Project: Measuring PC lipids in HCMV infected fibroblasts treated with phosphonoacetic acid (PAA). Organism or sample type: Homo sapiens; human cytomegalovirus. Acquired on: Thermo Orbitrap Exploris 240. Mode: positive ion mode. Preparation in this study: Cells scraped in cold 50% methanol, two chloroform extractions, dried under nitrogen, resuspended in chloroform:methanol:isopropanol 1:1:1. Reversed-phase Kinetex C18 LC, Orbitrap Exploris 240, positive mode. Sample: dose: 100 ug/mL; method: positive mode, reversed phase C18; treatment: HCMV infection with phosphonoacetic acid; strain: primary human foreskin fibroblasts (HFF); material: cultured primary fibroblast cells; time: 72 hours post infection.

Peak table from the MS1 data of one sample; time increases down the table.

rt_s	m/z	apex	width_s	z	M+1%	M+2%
691	912.802	1.7e5	7	1	67	-
691	772.697	1.6e5	4	-	-	-
691	744.665	9.4e4	8	-	-	-
691	379.916	9.1e4	77	-	-	-
691	596.609	8.2e4	11	-	-	-
691	468.389	8.1e4	25	-	-	-
692	870.754	3.8e5	9	1	74	-
692	867.684	9.2e4	14	-	-	-
692	531.462	8.6e4	16	-	-	-
692	926.817	7.6e4	10	-	-	-
693	1499.410	3.3e5	5	1	130	-
693	1498.409	2.0e5	5	-	-	-
693	518.384	9.3e4	22	-	-	-
694	930.848	5.3e5	11	1	69	-
694	808.739	3.4e5	7	1	50	23
694	902.817	3.1e5	18	1	80	-
695	888.801	4.4e5	12	1	73	-
695	954.847	1.8e5	12	1	83	-
695	1004.863	9.0e4	8	1	79	-
696	916.832	3.2e5	13	1	64	-
696	694.649	2.7e5	5	1	56	-
696	920.770	1.8e5	10	1	87	-
696	851.710	1.7e5	11	1	64	-
696	1033.819	1.0e5	4	-	-	-
696	872.650	8.8e4	12	-	-	-
696	941.835	8.7e4	9	-	-	-
696	851.789	8.6e4	7	-	-	-
696	953.835	7.3e4	7	-	-	-
696	574.446	6.8e4	14	-	-	-
696	726.502	6.8e4	7	-	-	-
697	643.543	4.6e5	5	1	61	-
697	722.681	4.5e5	5	1	53	-
697	680.634	3.3e5	6	-	-	-
697	681.637	2.5e5	5	-	-	-
697	708.665	2.2e5	5	-	-	-
697	638.587	2.0e5	5	1	58	-
697	893.835	9.4e4	11	-	-	-
697	544.137	8.5e4	14	-	-	-
698	419.316	1.0e5	18	-	-	-
698	206.190	8.9e4	26	-	-	-
